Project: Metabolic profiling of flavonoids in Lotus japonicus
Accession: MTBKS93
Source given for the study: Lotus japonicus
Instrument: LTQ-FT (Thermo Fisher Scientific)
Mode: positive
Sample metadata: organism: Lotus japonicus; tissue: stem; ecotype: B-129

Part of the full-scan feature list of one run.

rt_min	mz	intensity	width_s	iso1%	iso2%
33.06	564.362	4.7e4	9	18	-
33.06	297.586	3.9e4	10	28	-
33.06	261.132	3.1e4	19	-	-
33.06	305.158	2.3e4	11	-	-
33.06	683.316	2.2e4	9	-	-
33.07	376.034	2.6e4	5	-	-
33.07	358.088	2.4e4	12	-	-
33.11	697.165	1.1e5	9	27	-
33.12	477.199	1.3e5	8	20	-
33.12	512.236	6.9e4	8	20	-
33.12	517.192	4.4e4	9	27	-
33.12	359.172	2.1e4	11	-	-
33.13	540.193	6.5e4	9	26	-
33.17	252.218	1.0e5	25	-	-
33.17	376.034	2.4e4	5	-	-
33.18	252.088	5.1e4	5	-	-
33.18	562.216	3.9e4	8	20	-
33.18	607.205	2.9e4	10	33	-
33.20	352.162	4.3e4	6	-	-
33.21	1123.687	1.1e5	280	-	-
33.21	485.225	2.7e4	10	-	-
33.23	404.157	5.8e4	10	-	-
33.23	357.117	2.9e4	10	-	-
33.24	409.112	4.3e4	9	-	-
33.28	550.246	4.6e4	10	-	-
33.29	284.208	3.9e4	26	-	-
33.29	589.195	3.5e4	8	31	-
33.29	261.132	2.5e4	7	-	-
33.31	252.218	9.7e4	6	-	-
33.32	287.071	7.0e4	11	-	-
33.34	305.158	2.4e4	16	-	-
33.40	494.262	3.1e4	15	-	-
33.43	845.276	3.1e4	9	36	-
33.43	499.217	2.6e4	15	-	-
33.45	459.225	2.8e4	18	27	-
33.48	681.280	3.4e4	10	36	-
33.48	271.185	2.2e4	10	-	-
33.49	551.273	4.3e4	10	26	-
33.49	477.235	3.0e4	18	-	-
33.51	261.132	2.8e4	13	-	-
33.54	252.218	1.0e5	16	-	-
33.54	267.237	3.4e4	4	-	-
33.54	284.208	3.4e4	6	-	-
33.56	1124.690	8.0e4	279	36	-
33.56	352.162	3.2e4	10	-	-
33.56	357.117	2.4e4	11	-	-
33.59	542.262	2.4e4	8	-	-
33.60	679.227	3.4e4	9	29	-
33.60	376.034	2.7e4	27	-	-
33.62	527.172	2.9e4	8	27	-
33.62	547.218	2.2e4	8	-	-
33.63	510.182	1.0e5	8	22	-
33.65	272.192	7.0e4	5	-	-
33.65	540.949	2.2e4	24	-	-
33.67	741.228	2.5e4	7	-	-
33.68	284.208	3.8e4	8	-	-
33.74	252.218	9.8e4	17	-	-
33.74	410.204	6.4e4	16	19	-
33.74	415.159	4.7e4	8	26	-
33.74	328.234	2.6e4	29	-	-
33.76	250.210	5.0e4	22	-	-
33.76	550.246	4.7e4	8	21	-
33.77	596.154	3.7e4	11	-	-
33.79	261.132	3.9e4	15	-	-
33.79	267.237	3.8e4	21	-	-
33.81	625.180	2.8e4	9	36	-
33.81	703.090	2.4e4	13	-	-
33.82	622.129	4.0e4	11	-	-
33.84	614.143	9.7e4	11	58	-
33.84	618.155	9.3e4	15	-	-
33.84	911.227	6.4e4	11	90	-
33.84	298.086	6.2e4	6	-	-
33.84	250.210	5.7e4	8	-	-
33.84	367.162	2.5e4	8	-	-
33.87	298.087	6.5e4	9	-	-
33.87	297.582	6.0e4	10	36	-
33.87	626.127	4.6e4	11	68	-
33.87	640.228	2.2e4	12	-	-
33.88	376.034	2.8e4	28	-	-
33.88	378.031	2.6e4	85	-	-
33.88	370.072	2.1e4	10	-	-
33.90	540.193	1.1e5	9	30	-
33.90	358.088	5.8e4	15	34	-
33.90	287.071	3.7e4	7	-	-
33.90	912.230	3.6e4	9	-	-
33.92	305.158	2.7e4	82	-	-
33.92	622.631	2.1e4	12	-	-
33.94	295.269	6.4e4	5	-	-
33.94	287.071	3.8e4	6	-	-
33.94	267.237	2.9e4	3	-	-
33.96	476.252	3.3e4	8	23	-
33.97	841.245	2.6e4	14	36	-
33.99	250.210	5.5e4	8	-	-
33.99	300.203	2.3e4	50	-	-
34.01	608.389	2.8e4	8	-	-
34.02	586.256	5.4e4	7	-	-
34.02	261.132	2.9e4	7	-	-
34.05	252.218	1.0e5	12	-	-
34.07	460.147	2.2e4	7	-	-
34.08	374.146	2.2e4	10	-	-
34.10	569.193	5.1e4	9	29	-
34.11	586.219	2.9e4	8	25	-
34.13	295.093	2.1e4	4	-	-
34.15	551.273	1.3e5	8	26	-
34.15	568.299	4.3e4	8	28	-
34.15	573.255	3.4e4	7	-	-
34.16	252.218	1.0e5	10	-	-
34.18	295.094	7.6e4	3	-	-
34.19	250.210	5.6e4	9	-	-
34.21	586.256	1.1e5	7	25	-
34.21	647.162	4.3e4	7	35	-
34.22	321.146	6.6e4	8	16	-
34.22	330.066	2.4e4	10	-	-
34.25	250.210	6.0e4	6	-	-
34.27	252.218	9.7e4	4	-	-
34.27	297.585	7.4e4	8	-	-
34.27	617.152	5.7e4	13	31	-
34.27	294.262	2.5e4	14	-	-
34.27	297.582	2.4e4	9	-	-
34.27	551.215	2.3e4	10	-	-
34.28	947.338	5.7e4	8	39	-
34.28	643.182	2.9e4	8	67	-
34.28	300.203	2.7e4	32	-	-
34.30	341.140	1.4e5	10	18	-
34.30	1189.335	1.2e5	9	55	25
34.30	503.194	1.1e5	10	26	-
34.30	297.586	7.2e4	10	26	-
34.30	317.619	4.2e4	7	23	-
34.30	261.132	3.3e4	18	-	-
34.30	699.285	2.1e4	6	-	-
34.32	510.221	6.5e4	8	21	-
34.32	317.620	3.4e4	7	28	-
34.32	761.168	3.0e4	10	-	-
34.33	250.211	4.8e4	6	-	-
34.35	493.194	1.4e5	8	19	15
34.35	490.231	4.2e4	10	23	-
34.35	515.176	3.7e4	9	-	-
34.35	366.614	2.9e4	13	-	-
34.39	475.220	5.6e4	12	24	-
34.41	376.034	2.9e4	20	-	-
34.41	428.121	2.2e4	9	-	-
34.42	481.100	6.0e4	9	24	-
34.42	495.210	2.5e4	8	-	-
34.42	512.236	2.1e4	8	-	-
34.47	428.168	8.4e4	8	17	-
34.47	433.124	4.7e4	8	-	-
34.49	261.132	2.9e4	9	-	-
34.52	741.228	1.2e5	8	35	10
34.52	510.182	1.1e5	9	25	-
34.52	887.372	2.1e4	7	-	-
34.53	970.492	5.6e4	7	46	-
34.53	975.448	4.4e4	7	50	-
34.53	548.230	4.4e4	46	-	-
34.53	531.155	2.6e4	9	-	-
34.53	953.466	2.3e4	7	50	-
34.53	543.145	2.2e4	8	-	-
34.55	540.615	2.5e4	6	-	-
34.55	547.242	2.1e4	9	-	-
34.56	272.192	7.3e4	7	-	-
34.56	539.149	5.6e4	9	19	68
34.58	267.237	3.7e4	29	-	-
34.59	250.210	5.6e4	6	-	-
34.59	933.273	4.8e4	10	42	-
34.61	740.274	2.6e4	7	-	-
34.64	477.199	3.1e4	9	-	-
34.64	282.578	3.0e4	8	-	-
34.64	378.031	2.8e4	40	-	-
34.69	587.140	1.3e5	9	25	-
34.69	282.580	4.2e4	8	31	-
34.69	282.581	3.7e4	7	35	-
34.69	1129.313	2.5e4	6	60	-
34.69	584.132	2.1e4	7	54	-
34.72	343.083	3.2e4	8	-	-
34.73	261.132	3.7e4	12	-	-
34.75	595.169	5.5e4	9	30	-
34.75	446.168	3.1e4	9	-	-
34.75	491.215	3.0e4	10	-	-
34.77	272.192	7.2e4	14	7	-
34.77	378.031	2.6e4	16	26	-
34.77	347.135	2.2e4	9	-	-
34.78	903.262	2.5e4	9	51	-
34.80	376.034	2.9e4	18	-	-
34.80	564.195	2.2e4	9	-	-
34.80	558.316	2.2e4	7	-	-
34.80	705.241	2.1e4	8	35	-
34.81	681.281	1.0e5	11	35	-
34.81	475.220	5.5e4	24	-	-
34.81	371.151	3.9e4	9	24	-
34.81	284.208	3.2e4	7	-	-
34.83	700.285	3.2e4	9	33	-
34.83	896.207	2.9e4	9	38	-
34.84	779.242	5.1e4	8	35	-
34.84	665.248	2.5e4	10	-	-
34.86	757.260	1.1e5	8	37	8
34.86	633.146	6.0e4	11	25	-
34.86	419.172	3.7e4	8	24	-
34.86	549.243	2.2e4	8	38	-
34.87	774.287	8.3e4	8	39	-
34.87	250.210	5.2e4	25	-	-
34.87	267.237	3.9e4	10	-	-
